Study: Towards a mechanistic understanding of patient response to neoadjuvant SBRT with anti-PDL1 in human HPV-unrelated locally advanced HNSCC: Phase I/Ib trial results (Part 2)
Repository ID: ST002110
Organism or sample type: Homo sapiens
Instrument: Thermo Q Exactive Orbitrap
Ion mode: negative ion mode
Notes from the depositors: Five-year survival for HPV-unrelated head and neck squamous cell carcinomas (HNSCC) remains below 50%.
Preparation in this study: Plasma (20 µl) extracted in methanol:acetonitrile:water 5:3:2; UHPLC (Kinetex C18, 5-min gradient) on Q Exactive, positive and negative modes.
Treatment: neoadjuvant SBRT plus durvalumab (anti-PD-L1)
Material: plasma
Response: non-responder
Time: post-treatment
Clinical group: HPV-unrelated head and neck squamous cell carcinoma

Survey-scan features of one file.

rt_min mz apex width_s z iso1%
0.04 348.998 4.2e3 6 - -
0.05 105.959 4.2e3 2 - -
0.05 115.002 8.0e3 7 - -
0.05 140.009 4.7e3 6 - -
0.06 93.044 4.3e3 3 - -
0.07 142.995 5.0e3 7 - -
0.09 161.912 3.7e3 5 - -
0.10 128.009 5.3e3 15 - -
0.10 199.920 4.2e3 4 - -
0.10 329.030 3.8e3 4 - -
0.11 246.939 5.1e3 3 - -
0.11 153.055 4.4e3 9 - -
0.11 167.070 3.5e3 4 - -
0.11 144.073 4.2e3 4 - -
0.12 188.010 3.6e3 3 - -
0.14 83.049 6.4e3 6 - -
0.14 116.047 3.9e3 4 - -
0.15 112.022 3.9e3 5 - -
0.15 158.089 3.7e3 5 - -
0.16 106.016 5.9e3 6 - -
0.17 242.943 2.1e4 24 - -
0.17 131.035 1.3e4 7 - -
0.17 192.964 1.1e4 27 - -
0.17 108.936 8.0e3 11 - -
0.17 303.952 5.0e3 9 - -
0.17 190.975 4.9e3 4 - -
0.17 154.086 4.5e3 4 - -
0.19 203.946 5.1e3 2 - -
0.19 172.105 4.2e3 5 - -
0.19 183.066 4.0e3 10 - -
0.20 218.959 1.2e4 16 - -
0.20 159.939 4.8e3 19 - -
0.20 118.028 4.7e3 14 - -
0.20 145.024 4.5e3 6 - -
0.20 135.066 4.4e3 9 - -
0.21 190.928 1.3e4 22 - -
0.21 204.943 1.0e4 22 - -
0.21 232.975 1.0e4 10 - -
0.21 261.942 7.8e3 7 - -
0.21 116.070 5.6e3 7 - -
0.21 246.939 4.9e3 8 - -
0.21 195.810 2.3e4 6 - -
0.21 146.937 1.1e4 18 - -
0.21 148.039 4.9e3 8 - -
0.21 142.995 4.9e3 6 - -
0.21 124.003 4.8e3 5 - -
0.21 70.011 3.7e3 5 - -
0.22 176.983 5.7e3 8 - -
0.22 207.967 5.5e3 14 - -
0.22 123.007 5.3e3 17 - -
0.22 138.055 5.1e3 8 - -
0.22 235.962 5.0e3 5 - -
0.22 102.063 4.8e3 9 - -
0.24 197.807 3.1e4 6 - -
0.24 199.804 1.8e4 6 - -
0.24 109.014 6.1e3 20 - -
0.25 115.002 7.4e3 4 - -
0.25 129.017 6.3e3 6 - -
0.25 138.889 5.5e3 8 - -
0.27 79.016 6.4e3 4 - -
0.27 158.046 4.8e3 10 - -
0.29 189.006 1.2e4 14 - -
0.29 270.975 6.8e3 4 - -
0.29 174.969 6.2e3 8 - -
0.29 96.976 4.9e3 8 - -
0.29 144.065 4.3e3 4 - -
0.30 201.025 4.9e4 21 1 11
0.30 196.943 5.9e3 13 - -
0.30 153.867 5.7e3 5 - -
0.30 213.149 5.4e3 7 - -
0.30 130.094 5.2e3 8 - -
0.30 130.086 5.0e3 15 - -
0.30 139.907 3.6e3 3 - -
0.31 115.002 7.4e3 3 - -
0.31 129.018 6.2e3 5 - -
0.31 391.020 4.9e3 4 - -
0.31 149.054 4.6e3 10 - -
0.31 377.005 4.1e3 5 - -
0.34 133.998 4.0e3 4 - -
0.35 158.977 1.3e5 20 1 10
0.35 172.993 1.2e5 20 - -
0.35 187.009 8.3e4 20 - -
0.35 177.967 5.8e4 18 - -
0.35 130.982 4.7e4 19 1 9
0.35 144.998 2.8e4 20 - -
0.35 189.974 2.1e4 12 - -
0.35 208.960 1.7e4 20 - -
0.35 106.927 1.7e4 11 - -
0.35 162.967 1.6e4 8 - -
0.35 118.927 8.9e3 12 - -
0.35 203.022 8.1e3 14 - -
0.35 226.965 7.0e3 18 - -
0.35 154.050 6.6e3 10 - -
0.35 222.976 6.3e3 17 - -
0.35 240.981 6.0e3 5 - -
0.35 150.953 6.0e3 17 - -
0.35 155.960 5.9e3 11 - -
0.35 292.945 5.0e3 16 - -
0.35 142.061 4.7e3 5 - -
0.35 151.014 4.4e3 9 - -
0.36 146.922 3.4e4 16 - -
0.36 102.987 1.2e4 12 - -
0.36 115.001 7.9e3 6 - -
0.36 167.833 6.5e3 4 - -
0.36 111.038 6.3e3 7 - -
0.36 171.040 6.1e3 12 - -
0.36 147.963 5.7e3 15 - -
0.36 207.105 5.6e3 11 - -
0.36 108.936 5.6e3 8 - -
0.36 318.929 5.6e3 7 - -
0.36 142.019 5.3e3 13 - -
0.36 114.042 4.6e3 5 - -
0.37 146.996 6.2e3 18 - -
0.37 142.040 5.2e3 7 - -
0.38 131.035 1.5e4 6 - -
0.38 133.014 5.6e3 7 - -
0.38 83.012 5.3e3 5 - -
0.38 79.016 5.1e3 4 - -
0.38 140.009 4.3e3 4 - -
0.38 176.969 7.5e3 18 - -
0.38 147.055 6.0e3 11 - -
0.39 208.939 1.2e4 18 - -
0.39 170.081 5.2e3 15 - -
0.39 145.024 4.8e3 3 - -
0.39 157.024 4.1e3 5 - -
0.40 176.949 1.5e4 16 - -
0.40 190.975 8.1e3 13 - -
0.40 304.914 5.6e3 7 - -
0.40 150.001 4.6e3 3 - -
0.40 239.077 3.9e3 4 - -
0.41 188.009 8.8e3 20 - -
0.41 270.975 5.9e3 10 - -
0.41 128.009 5.1e3 5 - -
0.41 147.019 4.2e3 4 - -
0.42 83.995 5.9e3 7 - -
0.42 93.946 4.2e3 5 - -
0.44 193.926 3.7e4 16 - -
0.44 91.930 2.6e4 16 - -
0.44 166.923 1.5e4 25 - -
0.44 147.920 1.2e4 15 - -
0.44 180.939 8.4e3 25 - -
0.44 101.974 8.2e3 25 - -
0.44 108.922 7.3e3 13 - -
0.44 116.042 7.0e3 21 - -
0.44 125.023 6.6e3 13 - -
0.44 153.913 6.0e3 11 - -
0.44 142.995 5.9e3 11 - -
0.44 180.972 5.7e3 9 - -
0.44 391.021 5.1e3 6 - -
0.44 138.055 4.9e3 6 - -
0.44 235.962 4.9e3 10 - -
0.44 123.007 4.6e3 2 - -
0.44 144.065 4.5e3 5 - -
0.45 135.038 4.8e3 6 - -
0.46 144.019 7.0e3 6 - -
0.46 106.016 4.9e3 9 - -
0.48 220.960 3.3e4 16 - -
0.48 178.948 1.4e4 26 - -
0.48 176.959 8.4e3 24 - -
0.48 191.946 6.3e3 15 - -
0.48 257.925 6.2e3 19 - -
0.48 130.094 4.9e3 5 - -
0.48 151.014 4.9e3 5 - -
0.48 207.967 4.5e3 5 - -
0.49 234.975 6.9e4 17 - -
0.49 235.973 6.9e4 16 - -
0.49 149.936 5.6e4 16 - -
0.49 164.926 5.0e4 25 - -
0.49 221.957 4.3e4 20 - -
0.49 160.938 4.3e4 16 - -
0.49 207.941 3.3e4 16 - -
0.49 89.924 1.3e4 4 - -
0.49 197.903 1.0e4 4 - -
0.49 148.948 9.4e3 19 - -
0.49 255.822 8.7e3 20 - -
0.49 257.819 7.6e3 22 - -
0.49 129.018 7.4e3 9 - -
0.49 115.002 7.3e3 8 - -
0.49 153.867 6.9e3 7 - -
0.49 153.923 6.8e3 6 - -
0.49 119.961 6.4e3 17 - -
0.49 261.914 6.1e3 10 - -
0.49 172.141 5.9e3 9 - -
0.49 232.921 5.5e3 5 - -
0.49 246.886 5.5e3 16 - -
0.49 240.981 5.5e3 6 - -
0.49 275.930 5.3e3 3 - -
0.49 158.089 4.7e3 8 - -
0.49 190.858 4.4e3 4 - -
0.49 131.035 1.3e4 8 - -
0.49 213.149 4.7e3 8 - -
0.49 142.040 4.1e3 4 - -
0.50 149.054 4.9e3 8 - -
0.51 204.966 6.2e3 17 - -
0.53 90.932 3.2e4 17 - -
0.53 236.971 2.8e4 16 - -
0.53 222.955 1.7e4 5 - -
0.53 162.933 1.6e4 16 - -
0.54 160.934 2.3e4 5 - -
0.54 99.990 1.1e5 1 - -
0.55 503.035 1.6e5 2 2 60
0.55 931.183 1.4e5 2 1 80
0.55 696.012 1.3e5 2 - -
0.55 697.011 1.3e5 1 1 48
0.55 605.156 1.1e5 1 - -
0.55 304.000 9.7e4 3 - -
0.55 303.002 8.5e4 2 - -
0.55 969.131 1.8e5 2 - -
0.55 171.498 9.8e4 3 - -
0.55 449.152 6.6e4 1 - -
0.55 262.009 6.5e4 1 - -
0.55 637.090 6.4e4 2 - -
0.56 224.072 9.4e4 2 - -
0.57 124.044 1.6e5 3 - -
0.57 627.091 6.9e4 2 - -
0.57 444.970 5.2e4 2 - -
0.57 636.084 1.5e5 4 - -
0.57 581.157 1.5e5 3 - -
0.57 953.159 1.4e5 3 - -
0.57 175.993 1.3e5 4 - -
0.57 101.548 7.1e4 3 - -
0.58 290.100 6.9e4 4 - -
0.58 291.497 1.5e5 3 - -
0.58 173.092 1.4e5 3 - -
0.58 94.039 9.9e4 3 - -
0.58 158.938 6.5e4 3 - -
0.58 140.001 5.9e4 3 - -
0.59 202.003 1.7e5 3 - -
0.59 97.958 1.6e5 3 - -
0.59 207.014 1.4e5 3 - -
0.59 288.026 1.3e5 3 - -
0.59 197.000 1.3e5 3 - -
0.59 160.976 1.3e5 3 - -
0.59 228.075 1.2e5 3 - -
0.59 855.205 1.2e5 3 - -
0.59 311.019 1.2e5 3 - -
0.59 663.060 1.1e5 4 - -
0.59 141.066 1.1e5 3 - -
0.59 310.013 1.1e5 3 - -
0.59 129.066 1.0e5 3 - -
0.59 291.493 7.7e4 4 - -
0.59 77.296 7.2e4 3 - -
0.59 97.966 6.7e4 3 - -
0.59 215.010 6.6e4 4 - -
0.59 272.033 1.7e5 3 - -
0.59 98.963 1.6e5 3 - -
0.59 189.087 1.5e5 3 - -
0.59 311.037 1.5e5 1 - -
0.59 224.065 1.5e5 2 - -
0.59 283.042 1.4e5 2 - -
0.59 290.670 1.3e5 3 - -
0.59 87.030 1.3e5 2 - -
0.59 217.015 1.2e5 3 - -
0.59 174.979 1.2e5 3 - -
0.59 496.046 1.2e5 3 - -
0.59 897.232 1.2e5 3 - -
0.59 254.981 1.1e5 3 - -
0.59 244.001 1.1e5 3 - -
0.59 211.987 1.0e5 3 - -
0.59 116.536 1.0e5 2 - -
0.59 619.105 9.8e4 3 - -
0.59 211.003 9.3e4 3 - -
0.59 625.113 8.7e4 3 - -
0.59 231.062 8.0e4 4 - -
0.59 159.968 6.7e4 3 - -
0.59 141.981 6.4e4 3 - -
0.59 125.985 6.3e4 3 - -
0.60 169.976 1.7e5 3 - -
0.60 271.025 1.7e5 4 - -
0.60 321.041 1.6e5 2 - -
0.60 130.050 1.4e5 3 - -
0.60 226.975 1.4e5 3 - -
0.60 212.065 1.3e5 2 - -
0.60 627.112 1.2e5 2 - -
0.60 356.992 1.2e5 3 - -
0.60 239.034 1.2e5 3 - -
0.60 240.990 1.2e5 3 - -
0.60 171.019 1.2e5 3 - -
0.60 361.020 1.1e5 3 - -
0.60 160.024 1.1e5 4 - -
0.60 214.003 7.4e4 3 - -
0.60 115.002 1.4e5 1 - -
0.60 184.985 1.3e5 3 - -
0.60 521.057 1.1e5 1 - -
0.61 108.019 1.2e5 5 - -
0.61 462.068 8.5e4 2 - -
0.61 697.014 8.2e4 1 - -
0.61 205.035 3.8e4 1 - -
0.62 661.068 1.4e5 4 - -
0.62 255.047 1.2e5 3 - -
0.62 114.018 1.1e5 5 - -
0.62 741.064 9.5e4 2 - -
0.62 220.887 8.6e4 2 - -
0.62 200.836 6.7e4 2 - -
0.62 176.980 6.7e4 1 - -
0.62 119.024 5.2e4 1 - -
0.62 171.138 4.8e4 1 - -
0.62 185.056 1.6e5 1 - -
0.62 122.035 1.6e5 5 - -
0.62 88.986 1.3e5 2 - -
0.62 365.006 1.3e5 1 - -
0.62 425.081 1.3e5 1 - -
0.62 321.966 1.2e5 1 - -
0.62 229.082 1.0e5 3 - -
0.62 152.045 9.8e4 4 - -
0.62 162.964 8.6e4 2 - -
0.62 138.030 5.9e4 3 - -
0.62 139.050 5.0e4 1 - -
0.62 171.005 4.6e4 2 - -
0.63 369.982 1.8e5 2 - -
0.63 217.082 1.7e5 2 - -
0.63 98.972 1.4e5 1 - -
0.63 112.039 1.3e5 2 - -
0.63 160.061 1.3e5 1 - -
0.63 106.921 1.2e5 1 - -
0.63 102.055 1.1e5 1 - -
0.63 162.838 9.4e4 2 - -
0.63 140.045 9.2e4 2 - -
0.63 171.040 8.8e4 1 - -
0.63 381.968 7.2e4 2 - -
0.63 241.012 1.4e5 1 - -
0.63 102.018 1.1e5 4 - -
0.63 308.098 9.1e4 1 - -
0.63 160.841 9.0e4 2 - -
0.64 260.999 1.7e5 2 - -
0.64 138.920 8.5e4 2 - -
0.65 197.807 1.8e5 1 - -
0.65 84.008 1.7e5 3 - -
0.65 111.019 1.5e5 4 - -
0.65 124.990 1.2e5 1 - -
0.65 123.019 6.1e4 4 - -
0.66 392.992 1.6e5 2 - -
0.66 254.944 1.2e5 1 - -
0.66 134.035 9.3e4 5 - -
0.66 148.050 9.0e4 4 - -
0.66 186.956 1.7e5 1 - -
0.66 526.988 1.7e5 1 - -
0.66 164.956 1.6e5 2 - -
0.66 309.068 1.5e5 2 - -
0.66 460.959 1.5e5 1 - -
0.66 350.924 1.3e5 1 - -
0.66 282.937 1.3e5 2 - -
0.66 307.002 1.2e5 1 - -
0.66 295.052 1.2e5 1 - -
0.66 594.974 1.1e5 1 - -
0.66 542.961 1.1e5 2 - -
0.66 364.961 1.1e5 1 - -
0.66 432.927 1.0e5 1 - -
0.66 271.007 1.0e5 1 - -
0.66 610.949 9.5e4 1 - -
0.66 580.960 9.4e4 2 - -
0.66 298.807 9.3e4 3 - -
0.66 391.071 9.1e4 1 - -
0.66 336.947 9.0e4 2 - -
0.66 514.930 8.8e4 1 - -
0.66 366.937 7.3e4 4 - -
0.66 84.027 7.1e4 2 - -
0.66 133.049 6.2e4 2 - -
0.67 222.061 1.7e5 1 - -
0.67 402.037 1.7e5 2 - -
0.67 83.012 1.7e5 1 - -
0.67 337.054 1.6e5 1 - -
0.67 456.018 1.5e5 5 - -
0.67 528.946 1.4e5 1 - -
0.67 253.809 1.4e5 2 - -
0.67 293.049 1.4e5 2 - -
0.67 247.043 1.3e5 1 - -
0.67 389.068 1.3e5 2 - -
0.67 137.034 1.1e5 5 - -
0.67 226.056 9.5e4 1 - -
0.67 260.975 9.3e4 2 - -
0.67 97.028 8.2e4 2 - -
0.67 268.942 8.0e4 2 - -
0.67 120.011 1.4e5 4 - -
0.67 236.065 1.1e5 3 - -
0.67 286.998 6.0e4 3 - -
0.68 360.065 1.6e5 1 - -
0.68 264.046 1.4e5 1 - -
0.68 165.004 1.2e5 2 - -
0.68 142.050 1.1e5 1 - -
0.68 222.049 7.6e4 3 - -
0.68 233.078 5.4e4 2 - -
0.68 444.084 1.7e5 1 - -
0.68 128.070 1.7e5 1 - -
0.68 199.058 1.7e5 1 - -
0.68 230.046 1.6e5 1 - -
0.68 430.068 1.5e5 1 - -
0.68 260.054 1.3e5 1 - -
0.68 376.097 1.1e5 1 - -
0.68 280.155 1.0e5 1 - -
0.68 188.001 1.0e5 1 - -
0.68 165.055 8.8e4 2 - -
0.68 183.026 8.5e4 2 - -
0.68 246.038 8.4e4 1 - -
0.68 526.087 7.8e4 1 - -
0.68 214.048 7.5e4 1 - -
0.68 147.065 6.1e4 2 - -
0.68 498.056 5.2e4 2 - -
0.69 216.030 1.3e5 1 - -
0.69 187.097 9.6e4 1 - -
